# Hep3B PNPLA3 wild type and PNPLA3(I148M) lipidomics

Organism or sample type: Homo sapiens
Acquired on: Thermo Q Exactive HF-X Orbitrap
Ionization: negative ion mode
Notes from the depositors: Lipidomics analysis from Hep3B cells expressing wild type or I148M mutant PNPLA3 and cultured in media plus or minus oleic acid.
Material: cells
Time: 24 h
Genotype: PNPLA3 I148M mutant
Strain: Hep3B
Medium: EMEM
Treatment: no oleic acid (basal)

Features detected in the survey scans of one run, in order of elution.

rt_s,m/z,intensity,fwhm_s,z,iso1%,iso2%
240,572.332,5.1e4,6,-,-,-
240,483.392,4.9e4,6,-,-,-
240,256.955,4.6e4,11,-,-,-
241,232.986,2.6e5,18,-,-,-
241,384.935,1.7e5,13,-,-,-
241,299.919,1.4e5,12,-,-,-
241,1003.673,1.3e5,6,1,28,-
241,214.485,1.1e5,18,-,-,-
241,368.961,6.3e4,8,-,-,-
241,359.071,5.1e4,18,-,-,-
242,212.979,3.1e5,19,-,-,-
242,271.016,2.5e5,20,-,-,-
242,283.264,1.2e5,9,-,-,-
242,616.284,8.5e4,7,-,-,-
242,610.267,7.7e4,6,-,-,-
242,430.069,7.2e4,6,-,-,-
242,684.271,6.6e4,6,-,-,-
242,401.291,5.7e4,8,-,-,-
242,344.979,5.4e4,11,-,-,-
242,264.934,5.3e4,13,-,-,-
242,407.169,5.0e4,6,-,-,-
242,961.626,4.7e4,5,-,-,-
242,698.320,4.5e4,15,-,-,-
242,280.983,4.4e4,22,-,-,-
242,480.510,4.1e4,6,-,-,-
243,594.378,2.9e5,12,1,31,-
243,678.254,4.7e4,7,-,-,-
243,249.964,1.7e5,18,1,24,-
243,262.075,3.9e4,7,-,-,-
243,772.325,3.9e4,4,-,-,-
246,210.969,7.8e4,236,-,-,-
249,537.235,3.8e4,9,-,-,-
281,552.367,5.3e4,15,-,-,-
286,464.314,2.6e5,8,1,26,-
293,554.383,4.9e4,16,1,40,-
295,466.330,4.0e4,8,1,23,-
296,582.378,1.1e5,16,1,31,8
296,299.259,7.1e4,7,1,22,-
299,494.325,1.1e5,8,1,28,-
308,635.416,9.0e4,6,1,34,-
310,400.156,4.9e4,12,-,-,-
313,214.483,4.5e4,27,-,-,-
313,271.016,2.0e5,29,-,-,-
313,250.965,4.3e4,23,-,-,-
314,715.613,6.3e4,21,1,41,-
314,760.586,4.8e4,27,-,-,-
315,859.588,2.7e5,22,1,67,24
315,725.642,2.6e5,20,-,-,-
315,735.582,1.6e5,24,1,53,-
315,355.158,1.0e5,12,1,24,-
315,368.961,8.2e4,24,-,-,-
315,743.595,5.7e4,8,-,-,-
315,207.088,5.2e4,25,-,-,-
315,452.923,5.0e4,25,-,-,-
315,481.332,4.1e4,7,-,-,-
315,508.876,3.6e4,24,-,-,-
315,407.169,3.5e4,21,-,-,-
316,232.986,2.3e5,25,-,-,-
316,255.233,1.5e5,7,1,23,-
316,316.948,1.1e5,23,-,-,-
316,839.618,7.1e4,22,1,67,-
316,520.910,6.5e4,24,-,-,-
316,473.282,5.8e4,7,1,41,-
316,727.648,4.7e4,10,-,-,-
316,239.092,3.9e4,12,-,-,-
316,242.176,3.7e4,20,-,-,-
317,742.632,1.3e5,25,1,46,-
317,811.582,1.3e5,24,1,56,-
317,300.975,3.9e4,24,-,-,-
318,264.934,7.6e4,24,-,-,-
318,304.914,5.4e4,28,-,-,-
318,761.590,3.7e4,8,-,-,-
320,758.588,4.4e4,25,1,62,-
322,381.174,9.2e4,12,-,-,-
322,348.954,6.4e4,26,-,-,-
323,294.951,3.7e4,28,-,-,-
323,327.254,3.7e4,14,-,-,-
324,214.487,4.7e4,11,-,-,-
325,281.249,2.1e5,13,1,22,-
325,426.171,5.5e4,10,1,36,-
325,637.432,4.8e4,6,1,35,-
326,397.169,4.0e4,10,1,35,-
333,357.280,5.8e4,13,1,33,-
355,533.292,4.5e4,7,1,35,-
361,596.393,1.7e5,16,1,32,8
361,534.357,1.1e5,9,1,34,-
364,210.969,5.8e4,49,-,-,-
370,737.580,6.4e4,22,-,-,-
371,859.588,1.8e5,16,1,63,25
371,811.582,8.0e4,25,1,49,-
373,726.645,1.3e5,29,-,-,-
373,743.636,6.1e4,15,1,30,-
374,446.377,1.1e5,11,1,29,-
374,715.613,7.2e4,13,1,50,31
375,839.619,5.4e4,16,1,62,25
376,795.636,4.2e4,15,-,-,-
378,467.214,7.8e4,8,1,39,-
378,581.207,7.0e4,5,1,32,19
382,797.166,3.6e4,5,1,58,-
384,407.247,6.7e4,8,-,-,-
384,521.240,4.5e4,8,-,-,-
399,311.223,3.7e4,10,-,-,-
406,625.270,4.3e4,9,-,-,-
408,327.290,3.7e4,7,-,-,-
411,494.362,8.8e4,11,1,28,-
411,522.357,4.7e4,6,1,35,-
412,582.414,5.0e4,14,1,36,-
413,883.513,5.4e4,5,1,42,-
418,839.487,1.7e5,6,1,50,22
423,409.311,6.0e4,26,-,-,-
425,428.187,3.7e4,7,-,-,-
426,815.488,1.5e5,6,1,52,-
426,520.910,1.5e5,11,-,-,-
426,841.628,1.5e5,8,1,53,18
426,368.961,1.1e5,12,-,-,-
426,383.189,7.9e4,10,1,39,-
426,214.482,6.2e4,13,-,-,-
426,473.282,5.9e4,6,-,-,-
426,738.583,5.1e4,45,-,-,-
426,829.592,4.2e4,6,-,-,-
426,274.977,3.7e4,5,-,-,-
426,410.314,3.6e4,8,-,-,-
427,283.264,1.6e5,7,1,29,-
427,839.619,1.3e5,10,1,74,-
427,316.948,1.3e5,12,-,-,-
427,812.585,1.1e5,9,-,-,-
427,378.918,1.0e5,16,-,-,-
427,446.906,8.8e4,14,-,-,-
427,310.931,8.2e4,26,-,-,-
427,452.922,7.5e4,9,-,-,-
427,582.880,7.1e4,8,-,-,-
427,514.893,7.0e4,14,-,-,-
427,758.588,5.6e4,9,1,44,-
427,309.279,5.4e4,5,-,-,-
427,300.975,5.1e4,13,-,-,-
427,399.184,5.0e4,9,1,36,-
427,773.642,4.4e4,33,1,64,-
427,481.332,4.3e4,11,-,-,-
427,830.594,4.3e4,7,-,-,-
427,588.898,4.1e4,13,-,-,-
427,440.889,3.7e4,9,-,-,-
427,508.876,3.6e4,10,-,-,-
427,362.942,3.5e4,13,-,-,-
428,492.899,3.6e4,11,-,-,-
428,288.937,3.6e4,13,-,-,-
434,789.472,6.2e4,6,-,-,-
435,593.406,1.1e5,6,1,36,-
435,214.480,4.7e4,12,-,-,-
439,661.439,1.3e5,6,1,56,-
442,224.880,5.0e4,18,-,-,-
443,691.503,5.0e4,8,1,51,-
444,212.910,1.8e5,167,-,-,-
444,871.185,8.0e4,5,-,-,-
444,348.954,6.8e4,48,-,-,-
444,218.877,4.2e4,24,-,-,-
445,872.185,1.0e5,4,1,66,-
445,216.879,8.8e4,119,-,-,-
445,221.878,5.8e4,8,-,-,-
445,760.586,5.6e4,74,-,-,-
445,242.994,5.3e4,25,-,-,-
445,803.197,5.2e4,7,-,-,-
445,804.198,5.0e4,7,-,-,-
445,840.540,4.4e4,16,-,-,-
446,223.028,5.2e4,5,-,-,-
447,407.168,9.7e4,5,-,-,-
447,264.934,8.2e4,20,-,-,-
447,280.983,6.7e4,9,-,-,-
447,1131.435,5.6e4,10,-,-,-
447,250.964,5.3e4,18,-,-,-
447,216.381,5.0e4,6,-,-,-
447,216.376,4.1e4,6,-,-,-
448,811.582,3.1e5,7,1,48,-
448,735.582,3.0e5,71,1,48,33
448,1001.477,2.6e5,6,1,54,24
448,841.627,2.4e5,7,1,52,-
448,742.632,2.1e5,24,1,54,-
448,839.618,2.0e5,5,1,51,-
448,293.176,1.6e5,10,1,24,-
448,995.460,1.4e5,5,1,58,-
448,1069.463,1.4e5,6,1,78,-
448,294.950,1.4e5,6,-,-,-
448,214.483,1.3e5,7,-,-,-
448,743.595,1.1e5,7,1,57,-
448,715.613,1.1e5,14,1,56,-
448,829.593,9.3e4,6,1,54,-
448,473.282,8.7e4,8,-,-,-
448,1063.449,7.4e4,7,1,67,-
448,872.972,7.0e4,6,-,-,-
448,295.228,6.7e4,7,-,-,-
448,821.661,6.7e4,4,-,-,-
448,302.830,6.6e4,7,-,-,-
448,221.154,6.3e4,7,-,-,-
448,858.128,6.2e4,6,-,-,-
448,865.983,5.6e4,5,-,-,-
448,285.207,4.9e4,8,-,-,-
448,210.884,4.5e4,19,-,-,-
448,329.233,4.2e4,9,-,-,-
448,229.906,3.8e4,36,-,-,-
448,202.939,3.6e4,18,-,-,-
449,299.919,1.3e5,11,-,-,-
449,1137.451,7.9e4,7,-,-,-
449,344.979,7.3e4,9,-,-,-
449,1199.422,6.2e4,9,-,-,-
449,773.642,6.1e4,10,-,-,-
449,430.069,6.0e4,15,-,-,-
449,1732.011,5.9e4,5,-,-,-
449,207.088,5.9e4,11,-,-,-
449,1205.438,4.8e4,7,-,-,-
449,530.309,4.8e4,13,-,-,-
449,286.027,4.8e4,13,-,-,-
449,791.613,4.7e4,9,-,-,-
449,387.103,4.6e4,12,-,-,-
449,216.505,4.3e4,8,-,-,-
449,204.970,3.7e4,14,-,-,-
449,239.092,3.7e4,14,-,-,-
449,232.986,2.5e5,24,-,-,-
449,1043.050,3.7e4,20,-,-,-
454,562.388,2.8e5,7,1,36,11
454,650.441,6.6e4,11,1,49,-
454,506.361,5.3e4,7,1,30,-
454,788.509,4.6e4,9,1,57,-
455,717.519,1.3e5,11,1,43,-
455,859.474,4.7e4,6,-,-,-
460,858.549,6.3e4,18,-,-,-
460,624.425,5.8e4,13,1,51,-
461,694.467,7.6e4,14,1,41,-
463,814.526,3.6e4,8,-,-,-
473,885.490,3.9e4,9,1,59,-
482,779.487,4.8e4,6,1,51,-
483,776.500,1.0e5,6,1,42,-
484,879.503,4.6e4,7,1,51,-
486,705.519,8.1e4,11,1,52,-
488,901.546,7.2e4,7,1,59,-
490,1243.718,5.2e4,6,1,70,-
491,228.905,3.1e5,104,-,-,-
491,767.488,5.1e4,8,1,67,-
492,829.488,1.6e5,6,1,50,-
492,866.555,5.7e4,12,-,-,-
492,744.488,3.7e4,29,-,-,-
494,842.556,2.1e5,19,1,49,-
495,935.506,6.1e4,6,1,43,-
496,766.525,7.6e4,10,1,40,-
496,868.570,7.4e4,30,1,61,-
497,514.893,5.1e4,80,-,-,-
498,901.545,5.5e4,10,1,41,-
499,896.545,8.8e4,12,1,65,23
499,735.531,3.8e4,8,1,52,-
500,754.503,4.8e4,10,1,44,-
501,691.455,5.9e4,8,1,27,-
502,690.451,5.6e4,8,-,-,-
502,721.486,4.3e4,23,-,-,-
503,763.561,1.0e5,16,1,47,-
503,1082.648,6.3e4,6,1,67,-
504,1269.732,1.6e5,6,1,74,27
504,844.567,5.6e4,20,1,40,-
507,780.518,7.9e4,10,-,-,-
507,708.484,5.0e4,11,-,-,-
509,731.535,8.8e4,23,1,44,-
509,831.517,8.2e4,9,-,-,-
510,520.377,2.6e5,9,1,29,-
510,769.505,1.5e5,13,-,-,-
510,864.502,4.7e4,15,1,85,-
510,212.964,4.7e4,80,-,-,-
510,945.203,9.6e4,6,1,82,55
510,920.596,5.5e4,6,1,56,-
511,1040.638,2.0e5,6,1,63,25
511,355.322,5.8e4,8,-,-,-
513,717.472,9.8e4,7,1,34,-
515,761.546,2.8e5,10,1,45,-
516,718.575,1.5e5,27,-,-,-
517,550.388,9.3e4,6,-,-,-
519,222.878,1.3e5,122,-,-,-
519,359.071,4.4e4,10,-,-,-
520,522.393,6.6e4,6,1,33,-
521,693.471,1.1e5,7,1,18,-
521,757.503,4.7e4,13,-,-,-
521,872.544,1.5e5,15,1,47,-
521,901.545,1.0e5,5,1,53,-
521,210.969,5.9e4,46,-,-,-
521,250.964,5.3e4,47,-,-,-
521,297.059,5.0e4,79,-,-,-
522,233.930,5.7e4,34,-,-,-
522,891.520,5.1e4,11,-,-,-
522,203.060,4.3e4,39,-,-,-
523,666.451,1.9e5,7,1,38,-
523,329.033,1.8e5,111,-,-,-
523,929.478,6.8e4,7,1,70,-
523,997.466,5.3e4,7,-,-,-
523,242.994,5.2e4,7,-,-,-
523,738.583,4.5e4,8,-,-,-
524,861.491,2.3e5,7,1,37,-
525,610.445,1.3e5,16,-,-,-
525,890.517,1.0e5,22,-,-,-
525,430.069,7.9e4,30,-,-,-
525,218.877,6.0e4,55,-,-,-
525,387.103,4.0e4,18,-,-,-
526,249.964,2.6e5,45,-,-,-
526,244.985,1.4e5,249,-,-,-
526,812.585,1.2e5,19,-,-,-
526,802.464,9.0e4,5,-,-,-
526,219.878,8.5e4,111,-,-,-
526,302.832,4.3e4,14,-,-,-
527,923.491,1.0e5,5,-,-,-
527,204.940,6.8e4,17,-,-,-
527,816.566,5.6e4,17,-,-,-
527,236.930,5.5e4,88,-,-,-
527,483.442,4.2e4,11,-,-,-
527,215.092,4.1e4,15,-,-,-
528,839.619,1.2e5,15,-,-,-
528,784.492,8.0e4,9,-,-,-
528,297.243,5.3e4,26,-,-,-
528,286.027,4.6e4,12,-,-,-
528,221.154,4.4e4,13,-,-,-
528,228.994,4.0e4,25,-,-,-
529,795.635,2.2e5,16,-,-,-
529,866.556,9.8e4,7,-,-,-
529,1085.449,8.7e4,11,-,-,-
529,764.607,8.6e4,24,-,-,-
529,905.604,7.4e4,9,-,-,-
529,691.555,6.0e4,27,-,-,-
529,595.325,5.8e4,19,-,-,-
529,304.914,4.8e4,9,-,-,-
529,211.097,4.5e4,20,-,-,-
529,265.148,3.6e4,13,-,-,-
530,214.480,1.4e5,14,-,-,-
530,815.561,1.1e5,21,-,-,-
530,898.561,9.7e4,11,1,52,-
530,842.631,6.6e4,18,-,-,-
530,754.503,5.6e4,5,-,-,-
530,271.228,5.0e4,23,-,-,-
531,1023.480,1.4e5,12,1,77,-
531,407.169,1.3e5,18,-,-,-
531,797.600,1.1e5,17,-,-,-
531,812.724,8.4e4,11,-,-,-
531,727.649,8.0e4,11,-,-,-
531,681.615,1.3e5,13,1,65,-
531,949.475,1.2e5,13,-,-,-
531,1017.463,9.7e4,10,1,62,-
531,826.400,7.5e4,11,-,-,-
531,791.613,7.5e4,17,-,-,-
531,210.884,6.9e4,16,-,-,-
531,821.571,6.2e4,15,-,-,-
531,530.310,4.5e4,42,-,-,-
531,239.129,3.7e4,13,-,-,-
533,819.590,1.2e5,10,-,-,-
533,766.524,9.2e4,14,-,-,-
533,1153.437,6.7e4,9,-,-,-
533,239.092,6.3e4,16,-,-,-
533,229.144,5.5e4,8,-,-,-
533,409.311,4.1e4,9,-,-,-
533,955.493,3.0e5,12,1,55,24
533,829.592,1.6e5,7,1,52,-
533,904.601,1.2e5,11,-,-,-
533,736.585,1.0e5,10,-,-,-
533,1091.468,9.6e4,12,1,73,-
533,903.479,6.6e4,7,-,-,-
533,204.885,5.7e4,10,-,-,-
533,498.153,5.4e4,6,-,-,-
533,286.027,4.9e4,6,-,-,-
534,293.176,3.2e5,11,1,18,-
534,749.602,3.1e5,17,1,50,-
534,743.487,2.7e5,8,1,63,-
534,895.549,2.2e5,7,1,67,22
534,473.282,1.6e5,11,-,-,-
534,950.479,1.2e5,8,-,-,-
534,841.628,1.1e5,16,-,-,-
534,743.595,1.0e5,10,1,58,-
534,840.621,9.7e4,14,-,-,-
534,1640.042,8.9e4,10,1,105,-
534,221.154,7.0e4,6,-,-,-
534,204.879,6.7e4,10,-,-,-
534,236.105,6.6e4,9,-,-,-
534,383.353,5.4e4,8,-,-,-
534,315.254,4.9e4,14,-,-,-
534,299.259,4.2e4,12,-,-,-
535,811.583,2.8e5,13,-,-,-
535,795.588,2.4e5,28,1,55,-
535,1257.732,1.0e5,8,1,83,-
535,474.286,8.7e4,6,-,-,-
535,481.332,8.4e4,15,-,-,-
535,1494.054,7.0e4,5,-,-,-
535,882.474,5.6e4,6,-,-,-
535,329.233,5.6e4,14,-,-,-
535,858.528,4.9e4,11,-,-,-
535,796.635,4.8e4,12,-,-,-
535,311.223,4.8e4,15,-,-,-
536,620.451,1.8e5,7,1,37,-
536,727.600,9.0e4,28,-,-,-
536,778.504,7.3e4,9,-,-,-
536,1159.457,5.7e4,10,-,-,-
536,280.983,5.7e4,60,-,-,-
536,849.495,5.0e4,6,-,-,-
536,242.176,4.5e4,9,-,-,-
536,269.212,4.0e4,27,-,-,-
536,304.914,3.8e4,15,-,-,-
537,747.507,1.8e5,22,-,-,-
537,843.504,1.5e5,5,1,58,-
537,922.561,9.3e4,9,-,-,-
537,760.513,6.5e4,12,-,-,-
537,767.527,4.5e4,8,-,-,-
